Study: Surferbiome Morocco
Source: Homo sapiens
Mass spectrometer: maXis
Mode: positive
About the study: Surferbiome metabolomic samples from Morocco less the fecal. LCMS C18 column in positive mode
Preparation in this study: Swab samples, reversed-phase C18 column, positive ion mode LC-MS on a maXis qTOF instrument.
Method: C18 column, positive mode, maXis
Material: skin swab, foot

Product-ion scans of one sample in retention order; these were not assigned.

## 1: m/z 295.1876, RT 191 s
95.0848, 0.54
99.0441, 0.55
104.0961, 0.45
107.0836, 0.49
121.0428, 0.48
126.1022, 0.57
127.0729, 0.47
133.0641, 0.48
135.1112, 0.46
139.1181, 0.47
143.0867, 0.51
149.0581, 0.47
150.0536, 0.56
158.0898, 0.46
175.1195, 0.46
179.0121, 0.50
179.1383, 0.49
181.0912, 0.54
183.1122, 0.50
184.9667, 0.45
187.1134, 0.46
195.1010, 0.48
195.1370, 0.84
201.1747, 0.46
205.0846, 0.55
211.0707, 0.44
211.1528, 0.50
221.1163, 0.51
229.0675, 0.49
249.1439, 0.80
252.0612, 0.46
261.1372, 0.46
277.1558, 1.00
277.1778, 0.86
278.1812, 0.52
279.2466, 0.52

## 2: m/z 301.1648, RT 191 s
97.0301, 0.31
106.0851, 0.35
107.1031, 0.29
111.0792, 0.31
127.0776, 0.64
132.0326, 0.29
132.9914, 0.35
135.1135, 0.30
139.0446, 0.39
161.1009, 0.36
162.0333, 0.32
163.1119, 0.65
167.1081, 0.32
174.0819, 0.30
181.1216, 0.34
182.0931, 0.32
186.0958, 0.29
192.0767, 0.29
202.1006, 0.30
214.1503, 0.32
221.1507, 0.30
227.1214, 0.46
239.0043, 0.29
243.0927, 0.34
247.1335, 0.33
249.1549, 0.54
261.1172, 0.29
265.1335, 0.30
267.1570, 1.00
267.1955, 0.30
282.0741, 0.41
282.1796, 0.36
283.1511, 0.60
283.1955, 0.51
286.1736, 0.35
301.1678, 0.88

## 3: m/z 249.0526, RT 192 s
99.0478, 0.40
105.0334, 0.36
106.0362, 0.30
109.1020, 0.45
115.0767, 0.43
123.0560, 0.32
124.0903, 0.48
131.1116, 0.61
141.0893, 0.49
147.0760, 0.51
157.0993, 0.34
159.1215, 0.49
162.0867, 0.35
162.1247, 0.53
167.1007, 0.33
169.1318, 0.37
172.1154, 0.40
174.1111, 0.49
182.0586, 0.43
196.1345, 0.33
197.1409, 0.41
201.0792, 0.29
204.1181, 0.48
205.0849, 0.38
207.0969, 0.35
211.1070, 0.38
214.1070, 0.33
215.1205, 0.45
217.0580, 0.66
223.1540, 0.28
227.0822, 0.55
230.0679, 0.48
231.0597, 0.26
233.0645, 0.48
233.1490, 0.31
249.0537, 1.00

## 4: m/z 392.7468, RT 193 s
85.0692, 0.34
87.0461, 0.34
89.0615, 0.84
89.0795, 0.33
90.0673, 0.38
105.0396, 0.34
133.0866, 1.00
146.0916, 0.64
149.0208, 0.33
149.0442, 0.44
153.1108, 0.35
155.0987, 0.37
169.0930, 0.35
177.1098, 0.70
180.0898, 0.34
194.0936, 0.57
209.1158, 0.50
210.0483, 0.33
221.1392, 0.43
233.0833, 0.36
238.0836, 0.36
252.1587, 0.38
260.1388, 0.33
270.1667, 0.35
285.1727, 0.37
290.1193, 0.36
305.1586, 0.40
309.1961, 0.33
331.1840, 0.42
334.1354, 0.41
334.1754, 0.34
340.2131, 0.36
357.2243, 0.45
358.1980, 0.38
373.1820, 0.38
384.2909, 0.33

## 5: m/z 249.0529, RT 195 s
95.0509, 0.22
99.0399, 0.27
107.0416, 0.21
109.0637, 0.24
117.0642, 0.27
125.0910, 0.29
136.0489, 0.22
141.0562, 0.21
149.0863, 0.19
150.0928, 0.22
159.1165, 0.31
161.0557, 0.24
167.1109, 0.27
168.1379, 0.21
174.1399, 0.22
181.0380, 0.23
187.0764, 0.23
189.1158, 0.32
192.9072, 0.23
203.1309, 0.23
204.1068, 0.24
205.0052, 0.26
209.0870, 0.36
209.1416, 0.25
213.1220, 0.20
216.0837, 0.32
220.0821, 0.26
225.1063, 0.32
229.0775, 0.36
230.0696, 0.30
230.1541, 0.20
231.0960, 0.27
231.1322, 0.29
231.9853, 0.27
233.1191, 0.24
249.0524, 1.00

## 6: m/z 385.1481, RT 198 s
89.0627, 0.06
105.0336, 0.06
125.0998, 0.06
133.0847, 0.06
153.0935, 0.08
154.0370, 0.06
169.0480, 0.06
177.0956, 0.06
181.0851, 0.06
193.0811, 0.06
195.1223, 0.06
211.0858, 0.07
211.1309, 0.08
223.0915, 0.06
229.1180, 0.06
233.0370, 0.06
239.0998, 0.07
241.1143, 0.06
245.0412, 0.06
253.1641, 0.06
263.1559, 0.06
271.1771, 0.06
291.1642, 0.06
293.1079, 0.06
315.1932, 0.06
329.2330, 0.07
331.1765, 0.06
351.1881, 0.08
353.1823, 0.07
367.2600, 0.06
368.1645, 0.06
369.2044, 0.09
383.1682, 0.15
383.2076, 0.07
383.2548, 0.06
385.1476, 1.00

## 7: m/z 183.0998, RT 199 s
95.0839, 0.34
97.0694, 0.33
99.0458, 0.31
105.0762, 0.38
107.0848, 0.41
108.0890, 0.44
110.0342, 0.40
110.0592, 0.29
111.1149, 0.32
116.9889, 0.37
119.0535, 0.44
119.9641, 0.31
123.0458, 0.37
123.0803, 0.48
124.0792, 0.36
124.9843, 0.36
125.0667, 0.52
131.1753, 0.46
135.0860, 0.30
137.1329, 0.68
138.1648, 0.32
143.0893, 0.29
143.1083, 0.38
150.9953, 0.46
156.0048, 0.41
159.9891, 0.35
161.1000, 0.60
163.0270, 0.34
164.1177, 0.43
165.0877, 1.00
165.1125, 0.37
166.1296, 0.41
167.1032, 0.47
169.0568, 0.46
180.0630, 0.52
183.0990, 0.65

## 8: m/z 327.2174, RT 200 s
85.0602, 0.40
96.0907, 0.40
99.0457, 1.00
101.0251, 0.39
101.0582, 0.66
107.0865, 0.57
109.0653, 0.59
111.0857, 0.44
121.1010, 0.51
127.1113, 0.61
131.0843, 0.48
133.1021, 0.39
151.0565, 0.37
158.1076, 0.42
160.0508, 0.39
163.1136, 0.57
167.1094, 0.61
175.1114, 0.39
175.1672, 0.38
189.0694, 0.40
193.1034, 0.42
203.1452, 0.39
205.0822, 0.42
205.1676, 0.38
209.1512, 0.80
223.0947, 0.37
227.1647, 0.71
235.1403, 0.41
249.1539, 0.38
282.1716, 0.40
295.1847, 0.46
305.1335, 0.43
309.2182, 0.76
311.1470, 0.43
313.1700, 0.43
325.1630, 0.72

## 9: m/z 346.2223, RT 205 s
98.0649, 0.38
107.0880, 0.58
126.0978, 0.33
127.0864, 0.35
137.0605, 0.52
141.0986, 0.41
141.1245, 0.33
143.1059, 1.00
149.0594, 0.33
155.1096, 0.86
159.0862, 0.34
164.1022, 0.33
167.1035, 0.96
171.0962, 0.34
175.1439, 0.55
177.1272, 0.46
183.0991, 0.55
183.1274, 0.35
196.1398, 0.35
199.1301, 0.33
211.1304, 0.52
211.1654, 0.52
213.1072, 0.34
223.1409, 0.41
226.1870, 0.33
275.1976, 0.91
277.1445, 0.38
293.1758, 0.49
293.2143, 0.88
294.2141, 0.63
301.1776, 0.40
309.1735, 0.41
311.1918, 0.55
313.1663, 0.54
327.1671, 0.41
336.6543, 0.39

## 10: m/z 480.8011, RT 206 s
89.0604, 1.00
102.0670, 0.16
124.0800, 0.14
133.0856, 0.43
142.0303, 0.15
153.0908, 0.23
155.1032, 0.13
163.1206, 0.15
164.1008, 0.13
168.1091, 0.14
171.1097, 0.14
177.1133, 0.21
199.1242, 0.16
209.1161, 0.14
210.1227, 0.13
221.1369, 0.27
224.1673, 0.13
235.1292, 0.14
243.1547, 0.20
253.1005, 0.15
256.1616, 0.13
265.1685, 0.13
267.1196, 0.25
287.1885, 0.13
326.1090, 0.13
327.1510, 0.13
366.1732, 0.13
368.2036, 0.13
426.0968, 0.15
428.1921, 0.16
472.2322, 0.16
472.3073, 0.23
472.7875, 0.13
473.2875, 0.13
479.2627, 0.21
480.7996, 0.21

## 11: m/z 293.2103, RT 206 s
84.0790, 0.60
92.9039, 0.53
95.0798, 0.47
99.0456, 0.47
99.0951, 0.44
110.1070, 0.43
110.9785, 0.47
121.0397, 0.49
125.0632, 0.45
131.0829, 0.48
141.1315, 0.56
149.0605, 0.66
149.1345, 0.59
152.0717, 0.48
160.0729, 0.58
161.0907, 0.63
163.0723, 0.50
167.1037, 0.45
181.2195, 0.42
187.1168, 0.50
187.1440, 0.48
195.1358, 0.52
216.1914, 0.43
229.1018, 0.44
230.1113, 0.71
231.1295, 0.47
249.0653, 0.46
250.1866, 1.00
255.2016, 0.44
257.1457, 0.50
274.1654, 0.66
275.1238, 0.46
275.1612, 0.45
276.1693, 0.48
277.1739, 0.43
284.1343, 0.44

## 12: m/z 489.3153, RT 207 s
89.0581, 1.00
90.0614, 0.44
101.0607, 0.48
102.0669, 0.46
111.0686, 0.45
117.0940, 0.43
133.0863, 0.83
135.0765, 0.45
164.1148, 0.42
168.1066, 0.46
173.0861, 0.42
195.0692, 0.42
215.0500, 0.49
219.1306, 0.52
231.1351, 0.41
232.1390, 0.46
241.0831, 0.41
251.0784, 0.51
253.1226, 0.42
262.1202, 0.56
274.1178, 0.47
274.1837, 0.47
277.1410, 0.41
281.1732, 0.49
287.1952, 0.42
308.1502, 0.43
329.1207, 0.58
332.6827, 0.44
362.6932, 0.42
368.2227, 0.42
391.2108, 0.43
453.2546, 0.42
472.2821, 0.43
480.7956, 0.72
481.3076, 0.66
483.7627, 0.46

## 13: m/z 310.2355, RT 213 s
85.9183, 0.15
100.0454, 0.18
101.0587, 0.25
109.0811, 0.15
119.0853, 0.26
125.0553, 0.17
125.9818, 0.16
131.0454, 0.16
133.0993, 0.16
135.0810, 0.15
135.1136, 0.16
143.1082, 0.25
149.0618, 0.15
151.0782, 0.20
151.1125, 0.15
157.1041, 0.15
161.1287, 0.15
167.1068, 0.16
173.1355, 0.20
175.1107, 0.15
181.0860, 0.23
192.1347, 0.15
195.0889, 0.19
211.1630, 0.16
221.1390, 0.16
263.0773, 0.15
264.1198, 0.16
271.1378, 0.18
289.2610, 0.15
291.1562, 0.15
291.1964, 0.37
292.2283, 0.29
293.1283, 0.16
293.2024, 0.25
308.2194, 0.20
310.2378, 1.00

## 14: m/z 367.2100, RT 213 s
78.9810, 0.14
95.0450, 0.14
99.0418, 0.14
105.0741, 0.14
125.0934, 0.15
127.0760, 0.15
133.0914, 0.14
147.1144, 0.16
148.0829, 0.13
169.0928, 0.15
182.1067, 0.15
183.0990, 0.17
184.0891, 0.16
185.0777, 0.13
189.1210, 0.15
197.1267, 0.14
199.1167, 0.14
205.1246, 0.19
208.0647, 0.16
213.1189, 0.15
217.1620, 0.14
222.0386, 0.14
269.1708, 0.16
272.2256, 0.14
293.1283, 0.18
295.0203, 0.14
297.1376, 0.14
331.1837, 0.13
349.1181, 0.14
350.2041, 0.20
352.2190, 0.13
356.6840, 0.14
358.0933, 0.16
365.1311, 0.30
365.1881, 0.39
367.2057, 1.00

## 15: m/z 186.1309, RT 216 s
84.9563, 0.36
85.0655, 0.49
91.0567, 0.33
99.0617, 0.36
105.0702, 0.34
109.0626, 0.44
111.0438, 0.25
111.1234, 0.34
114.9509, 0.40
117.1546, 0.32
121.0684, 0.43
121.1012, 0.30
123.0848, 0.51
123.1112, 0.27
125.0955, 0.36
127.1001, 0.29
131.0866, 0.44
133.1017, 0.38
140.1158, 0.26
141.0894, 0.38
142.1303, 0.23
143.9944, 0.34
145.1106, 0.34
149.0888, 0.61
150.9026, 0.42
151.1078, 0.37
157.0844, 0.30
157.1243, 0.40
163.1141, 1.00
167.1068, 0.24
168.0916, 0.29
168.1111, 0.32
169.0130, 0.23
169.0846, 0.66
181.1282, 0.44
186.1332, 0.60

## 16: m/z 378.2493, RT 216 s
76.0947, 0.29
95.0900, 0.25
101.0614, 0.55
123.0737, 0.24
123.1156, 0.28
125.1066, 0.23
133.0857, 0.27
147.0842, 0.29
153.0903, 0.43
155.1000, 0.31
163.0764, 0.27
170.1079, 0.25
177.1220, 0.27
181.0997, 0.23
184.1380, 0.24
187.0732, 0.32
187.1103, 0.25
188.1221, 0.26
191.1415, 0.22
193.0482, 0.26
196.1261, 0.28
209.0527, 0.27
209.1205, 0.30
210.1261, 0.26
215.1410, 0.31
219.1366, 0.26
223.1304, 0.30
225.1388, 0.25
227.1422, 0.26
236.1980, 0.23
245.1380, 0.35
317.1122, 0.27
343.2079, 1.00
349.1735, 0.46
350.2375, 0.26
359.7057, 0.25

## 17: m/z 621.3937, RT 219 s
89.0602, 0.36
113.0631, 0.09
124.0806, 0.15
131.0713, 0.09
133.0857, 1.00
144.0779, 0.16
155.1036, 0.12
155.1469, 0.09
169.1189, 0.09
175.1070, 0.08
177.1119, 0.29
178.1167, 0.16
221.1382, 0.18
233.0775, 0.11
265.1634, 0.14
267.1885, 0.12
295.6878, 0.12
298.1806, 0.09
306.1665, 0.09
309.1786, 0.08
337.1090, 0.12
337.1547, 0.10
353.2125, 0.09
502.8039, 0.08
567.3289, 0.11
590.8665, 0.12
604.3529, 0.20
612.8801, 0.42
613.3805, 0.25
613.8861, 0.13
615.3534, 0.09
615.8695, 0.15
616.3637, 0.11
618.2545, 0.12
619.2542, 0.10
621.3904, 0.76

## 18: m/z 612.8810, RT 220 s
89.0585, 0.53
107.0530, 0.25
115.0404, 0.17
117.0921, 0.17
124.0787, 0.17
133.0880, 0.81
143.0869, 0.16
166.0846, 0.15
177.1110, 1.00
199.1243, 0.24
201.1102, 0.24
208.1440, 0.16
210.1272, 0.18
219.1395, 0.16
221.1373, 0.34
265.1604, 0.25
281.1605, 0.23
283.1720, 0.31
284.1786, 0.18
307.1688, 0.18
314.1698, 0.17
353.2141, 0.17
391.2157, 0.18
398.2617, 0.19
413.2051, 0.25
421.1511, 0.15
481.2704, 0.15
492.7864, 0.15
504.7691, 0.18
590.8610, 0.17
594.3972, 0.16
604.3578, 0.18
604.8656, 0.24
610.3253, 0.34
611.3509, 0.58
612.8843, 0.23

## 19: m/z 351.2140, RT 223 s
85.0636, 0.05
95.0508, 0.10
105.0679, 0.05
109.1039, 0.07
111.0478, 0.05
115.1170, 0.05
121.1120, 0.06
123.0426, 0.05
123.0801, 0.06
135.0762, 0.06
144.0848, 0.06
145.0553, 0.05
148.1216, 0.05
167.0645, 0.05
167.0927, 0.07
169.0890, 0.05
194.0878, 0.06
203.0967, 0.06
205.0249, 0.06
209.1529, 0.05
235.1660, 0.06
242.0968, 0.06
246.1190, 0.07
255.1066, 0.06
260.1673, 0.06
271.1601, 0.05
283.7260, 0.06
296.2610, 0.06
306.1730, 0.05
314.8886, 0.06
317.2105, 0.08
332.2299, 0.06
333.2015, 0.06
349.1702, 0.09
349.1969, 0.16
351.2115, 1.00

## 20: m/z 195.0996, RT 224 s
93.0670, 0.19
103.0583, 0.31
107.0888, 0.38
114.0956, 0.42
114.9082, 0.33
118.9667, 0.45
122.0876, 0.04
133.0878, 0.48
135.0374, 0.27
137.0966, 0.29
139.1080, 0.47
149.0619, 0.36
153.9458, 0.25
159.1219, 0.40
161.0809, 0.40
170.0533, 0.47
176.1044, 0.45
179.0347, 0.32
179.0640, 0.46
179.0986, 0.44
184.0731, 0.58
185.1021, 0.46
195.0982, 1.00

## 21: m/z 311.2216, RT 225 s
107.0845, 0.51
110.9535, 0.61
119.0852, 0.67
125.0574, 0.52
125.0975, 0.94
127.0797, 0.51
127.1088, 0.56
133.1061, 0.52
137.0965, 0.58
139.0774, 0.52
145.1031, 0.69
151.1075, 0.65
155.1096, 0.54
165.1301, 0.81
166.0972, 0.63
169.1197, 0.66
170.0506, 0.54
175.1482, 0.58
185.1100, 0.52
189.1304, 0.51
191.1054, 0.55
195.1006, 0.51
209.1215, 0.96
211.1630, 0.83
213.1043, 0.61
233.1946, 0.55
235.1436, 0.64
242.0782, 0.54
275.1991, 0.70
291.1999, 0.66
293.2090, 1.00
295.1898, 0.93
300.7155, 0.54
309.2212, 0.90
309.2544, 0.91
311.2187, 0.64

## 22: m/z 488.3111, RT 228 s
87.0089, 0.22
87.0431, 0.38
89.0585, 0.31
102.0678, 0.39
117.0890, 0.22
124.0835, 0.21
125.1487, 0.25
133.0099, 0.21
133.0868, 0.83
133.1065, 0.22
135.0856, 0.21
155.1030, 0.31
168.1120, 0.24
169.0593, 0.23
175.1097, 0.26
176.0548, 0.24
177.1123, 1.00
188.1042, 0.25
210.1130, 0.21
211.1704, 0.21
221.1382, 0.45
239.1490, 0.25
243.1517, 0.38
249.1513, 0.38
257.1398, 0.21
269.2152, 0.30
270.8532, 0.24
274.1804, 0.22
310.2531, 0.21
314.1097, 0.21
339.7144, 0.26
415.2531, 0.24
435.2879, 0.36
453.2882, 0.32
455.2469, 0.25
481.2483, 0.23

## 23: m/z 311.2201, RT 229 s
98.9586, 0.40
99.0439, 0.35
99.0819, 0.37
105.0403, 0.40
105.0705, 0.31
108.9544, 0.37
109.0312, 0.35
123.0764, 0.52
125.0955, 0.42
127.0796, 0.39
128.0564, 0.32
134.0999, 0.32
139.1430, 0.36
154.1676, 0.35
161.1034, 0.38
167.0978, 0.33
169.1263, 0.52
171.1436, 0.36
175.1506, 0.33
181.1260, 0.58
188.0780, 0.39
193.0781, 0.32
193.1555, 0.45
195.1776, 0.35
205.0788, 0.32
211.1928, 0.33
212.1662, 0.36
233.0792, 0.33
267.0872, 0.33
275.1754, 0.60
275.2014, 0.43
277.1543, 0.36
291.2014, 0.48
293.2066, 0.51
295.1904, 0.52
311.2179, 1.00

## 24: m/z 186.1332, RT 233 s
94.0170, 0.28
99.0638, 0.55
101.0942, 0.24
107.0832, 0.28
109.1104, 0.21
121.0991, 0.18
121.9187, 0.24
123.0562, 0.28
123.0805, 0.23
127.0755, 0.22
127.0957, 0.22
129.0891, 0.23
131.0229, 0.16
131.0571, 0.28
139.1083, 0.27
141.0966, 0.25
143.1109, 0.26
144.0072, 0.33
145.0221, 0.30
145.1011, 0.34
149.1059, 0.41
151.1128, 0.21
162.0084, 0.18
162.8673, 0.18
163.1155, 1.00
163.1461, 0.34
164.1230, 0.23
167.1022, 0.42
168.1020, 0.22
169.0984, 0.24
170.0573, 0.33
171.0661, 0.31
181.1275, 0.49
182.1232, 0.23
182.1607, 0.18
186.1320, 0.45

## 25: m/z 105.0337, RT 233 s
103.9038, 0.21
105.0322, 1.00
105.0685, 0.82
105.4067, 0.17
105.4659, 0.22

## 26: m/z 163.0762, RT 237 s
98.1359, 0.06
103.0483, 0.14
104.8766, 0.13
105.0347, 0.85
118.9993, 0.13
121.0509, 0.24
127.0732, 0.26
127.0956, 0.16
134.9774, 0.11
135.0468, 0.05
137.0524, 0.22
143.0156, 0.24
145.1057, 0.16
147.1073, 0.19
151.0149, 0.17
161.0683, 0.14
163.0741, 1.00

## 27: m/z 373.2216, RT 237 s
97.9941, 0.44
99.0474, 0.40
110.1072, 0.34
113.0618, 0.42
119.0796, 0.35
123.0847, 0.39
125.0965, 0.34
127.0709, 1.00
128.1241, 0.35
131.0456, 0.40
137.0571, 0.37
149.0976, 0.44
153.0898, 0.38
155.1056, 0.40
169.0853, 0.47
171.1075, 0.36
173.1418, 0.40
183.1331, 0.34
201.1207, 0.35
203.1621, 0.35
207.1359, 0.36
217.1451, 0.40
226.1216, 0.38
245.1340, 0.37
249.1139, 0.34
249.1475, 0.42
262.1884, 0.37
263.0583, 0.34
281.0838, 0.34
337.1921, 0.60
339.2033, 0.48
341.2039, 0.41
353.2611, 0.40
357.1937, 0.34
371.1795, 0.45
371.2509, 0.38

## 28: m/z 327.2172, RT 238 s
93.0721, 0.59
100.0435, 0.50
109.0293, 0.59
125.1059, 0.51
135.0883, 0.50
137.0594, 0.56
149.0613, 0.52
157.1052, 0.52
159.1190, 0.54
159.1516, 0.54
165.1048, 0.97
166.1000, 0.53
167.1068, 0.65
177.0851, 0.57
185.1130, 0.52
195.1101, 0.55
205.1189, 0.63
207.1512, 0.55
209.1114, 0.73
226.0947, 0.57
227.1661, 0.58
245.1892, 0.53
261.1562, 0.57
268.1642, 0.54
273.1795, 0.52
278.2050, 0.61
284.2577, 0.59
289.1369, 0.55
289.1971, 0.57
289.2276, 0.85
293.1773, 0.75
293.2135, 0.51
303.0301, 0.57
307.2308, 0.78
309.1797, 0.87
327.2168, 1.00

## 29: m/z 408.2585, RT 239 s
83.0860, 0.37
97.1087, 0.36
99.0429, 0.38
104.0031, 0.34
107.0871, 0.37
123.0495, 0.36
125.0622, 0.41
143.1036, 0.34
149.0957, 0.73
157.0869, 0.51
167.1085, 0.49
171.0140, 0.36
172.1207, 0.36
177.1143, 0.34
181.0462, 0.35
203.1243, 0.42
215.1527, 0.37
231.0659, 0.34
231.1163, 0.53
235.0536, 0.37
245.1402, 1.00
295.0925, 0.35
300.9126, 0.34
309.1934, 0.35
355.2169, 0.58
356.2133, 0.34
371.2108, 0.48
373.2160, 0.98
374.2237, 0.59
375.1953, 0.36
375.2236, 0.37
389.2249, 0.47
392.0892, 0.35
406.2478, 0.36
406.2773, 0.39
408.2603, 0.49

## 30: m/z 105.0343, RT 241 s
105.0340, 1.00
105.0715, 0.39
105.0945, 0.03

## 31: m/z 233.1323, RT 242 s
91.0559, 0.13
105.0318, 0.06
105.0664, 0.17
106.0668, 0.04
117.0708, 0.06
118.0966, 0.07
119.0816, 0.04
121.0945, 0.04
129.0663, 0.04
142.0708, 0.06
155.0788, 0.10
156.0916, 0.04
158.1224, 0.04
165.0664, 0.06
169.0825, 0.06
169.9029, 0.06
173.0345, 0.07
175.1617, 0.05
177.0770, 0.04
178.0812, 0.09
179.0799, 0.05
187.1143, 0.04
190.0791, 0.04
191.0843, 0.17
192.0824, 0.05
202.0767, 0.10
203.0807, 0.11
204.0891, 0.06
205.0984, 0.07
209.0639, 0.07
210.1115, 0.08
217.1485, 0.10
218.1136, 0.20
231.1199, 0.05
231.1532, 0.05
233.1299, 1.00

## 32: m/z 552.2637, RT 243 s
88.9650, 0.15
109.0625, 0.14
111.0667, 0.15
125.0554, 0.13
125.0998, 0.19
132.0997, 0.24
133.0856, 0.23
140.8957, 0.17
141.0869, 0.14
141.1861, 0.14
143.0970, 0.14
155.0715, 0.16
173.0829, 1.00
174.0810, 0.25
178.1183, 0.14
179.1199, 0.14
207.1111, 0.14
217.1064, 0.55
218.1047, 0.20
225.1165, 0.18
237.0876, 0.15
261.1180, 0.15
275.1528, 0.14
278.1902, 0.27
291.1577, 0.22
317.7102, 0.16
331.0626, 0.18
345.1530, 0.24
389.1796, 0.38
513.3265, 0.15
517.2254, 0.31
518.2321, 0.33
532.2928, 0.17
549.3212, 0.19
550.2683, 0.19
550.3148, 0.19

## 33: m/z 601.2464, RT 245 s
83.0496, 0.03
107.0517, 0.03
127.0842, 0.03
143.0392, 0.03
150.1073, 0.03
157.0243, 0.03
163.0709, 0.04
168.1067, 0.03
169.0101, 0.03
176.0916, 0.03
195.0750, 0.03
210.1258, 0.03
222.0178, 0.03
230.1206, 0.03
233.1498, 0.03
246.1252, 0.03
261.1064, 0.09
262.1430, 0.03
278.1886, 0.17
291.1439, 0.03
335.1641, 0.03
362.2205, 0.03
365.1365, 0.09
365.2256, 0.04
366.1393, 0.03
385.1478, 0.06
412.1731, 0.03
429.2035, 0.03
473.1732, 0.04
505.3026, 0.03
514.2994, 0.04
564.2713, 0.03
567.3255, 0.04
583.3061, 0.05
599.3350, 0.04
601.2469, 1.00

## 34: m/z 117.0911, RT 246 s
91.0585, 0.50
117.0906, 1.00

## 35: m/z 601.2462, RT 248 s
95.0489, 0.09
121.8351, 0.09
125.1020, 0.09
150.0587, 0.09
156.0768, 0.09
187.1524, 0.15
197.0961, 0.11
205.1198, 0.10
211.1472, 0.08
211.9800, 0.08
213.1567, 0.08
233.1438, 0.09
235.1448, 0.11
251.8153, 0.08
261.1046, 0.13
266.9186, 0.09
278.1872, 0.29
279.1620, 0.09
280.1978, 0.08
285.1275, 0.12
291.2119, 0.09
301.1433, 0.10
341.0934, 0.08
354.2442, 0.09
363.1652, 0.11
365.1369, 0.17
385.1487, 0.12
417.9706, 0.08
429.1760, 0.14
458.1736, 0.09
463.7610, 0.08
471.2788, 0.09
545.3162, 0.08
599.3280, 0.10
599.3768, 0.09
601.2472, 1.00

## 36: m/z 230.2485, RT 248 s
81.0670, 0.12
83.0841, 0.15
91.0566, 0.16
95.0829, 0.13
97.1007, 0.12
106.0361, 0.24
107.0806, 0.14
113.0173, 0.11
117.0512, 0.16
121.0989, 0.12
125.1287, 0.12
127.0708, 0.13
129.1002, 0.14
145.9714, 0.20
147.1193, 0.20
148.1241, 0.13
149.1420, 0.15
150.0665, 0.22
153.1304, 0.14
155.0725, 0.12
157.0892, 0.12
165.1292, 0.13
178.1501, 0.12
183.0738, 0.11
183.1393, 0.14
184.1513, 0.16
187.0980, 0.13
188.0291, 0.13
195.0279, 0.12
195.1362, 0.11
197.9622, 0.17
200.0880, 0.17
212.1057, 0.12
213.1474, 0.12
227.1959, 0.13
230.2474, 1.00

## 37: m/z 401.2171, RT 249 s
85.0673, 0.42
113.0681, 0.35
123.0810, 0.44
129.0980, 0.34
135.1229, 0.40
139.0759, 0.34
143.0726, 0.33
143.1066, 0.63
151.1174, 0.42
155.1122, 0.55
157.0853, 0.38
167.1032, 0.35
173.1315, 0.35
180.0923, 0.40
189.1129, 0.49
191.0699, 0.34
209.1492, 0.34
219.1129, 0.39
227.1284, 0.63
245.1425, 0.44
268.1185, 0.37
294.2397, 0.44
303.1684, 0.35
311.1992, 0.35
322.1941, 0.35
331.2164, 0.35
350.2075, 0.41
352.1856, 0.40
363.2431, 0.36
367.2128, 0.34
383.1986, 0.46
385.2298, 0.35
387.2321, 0.42
399.0833, 0.36
399.2468, 0.62
401.2133, 1.00

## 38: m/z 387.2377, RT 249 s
97.1025, 0.41
107.0855, 0.20
121.0618, 0.16
123.0405, 0.13
123.0780, 0.22
125.1004, 0.41
133.0581, 0.13
135.0836, 0.17
139.0750, 0.13
149.0571, 0.15
157.0892, 0.14
167.1006, 0.16
172.1022, 0.14
183.1014, 0.14
189.1110, 0.16
193.1226, 0.15
209.1186, 0.15
210.1519, 0.14
227.1360, 0.19
231.1352, 0.18
238.1418, 0.16
245.1314, 0.22
247.1607, 0.17
253.1421, 0.14
289.1746, 0.14
297.1733, 0.22
319.2392, 0.16
336.2352, 0.16
340.1286, 0.14
351.2569, 0.15
362.7128, 0.15
367.1789, 0.15
368.2705, 0.14
369.2218, 0.28
385.1802, 0.14
387.2365, 1.00

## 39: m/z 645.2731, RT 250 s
120.0600, 0.09
143.1183, 0.09
149.0600, 0.22
149.1325, 0.09
151.1103, 0.14
155.1081, 0.11
156.0794, 0.10
161.0558, 0.14
167.1085, 0.17
171.1220, 0.14
193.1031, 0.09
195.1697, 0.10
205.0964, 0.12
229.0698, 0.09
230.2477, 0.09
231.2200, 0.09
278.1888, 0.11
279.2144, 0.09
281.1240, 0.09
295.2289, 0.36
296.2283, 0.12
315.1175, 0.13
332.1624, 0.09
340.1143, 0.10
358.8843, 0.09
385.1762, 0.14
387.1538, 0.09
412.1634, 0.10
417.1606, 0.12
429.1599, 0.13
473.1881, 0.10
473.2241, 0.10
642.6168, 0.09
643.3362, 0.12
643.3803, 0.10
645.2722, 1.00

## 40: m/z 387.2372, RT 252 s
86.0937, 0.13
91.0543, 0.14
95.1033, 0.16
103.8692, 0.13
105.8540, 0.13
109.0978, 0.14
125.0959, 0.27
132.0967, 0.12
141.1318, 0.14
143.1119, 0.20
157.1167, 0.13
165.1227, 0.15
170.9879, 0.14
171.1006, 0.31
174.0900, 0.13
189.1118, 0.33
190.1242, 0.15
191.1634, 0.13
192.0991, 0.15
199.1332, 0.23
213.1017, 0.14
227.1326, 0.15
233.1149, 0.13
245.0745, 0.13
245.0974, 0.13
259.1617, 0.14
263.1227, 0.13
297.1037, 0.13
307.1900, 0.15
345.1821, 0.16
346.1458, 0.13
351.2223, 0.17
367.2438, 0.13
371.2516, 0.13
385.2156, 0.16
387.2356, 1.00
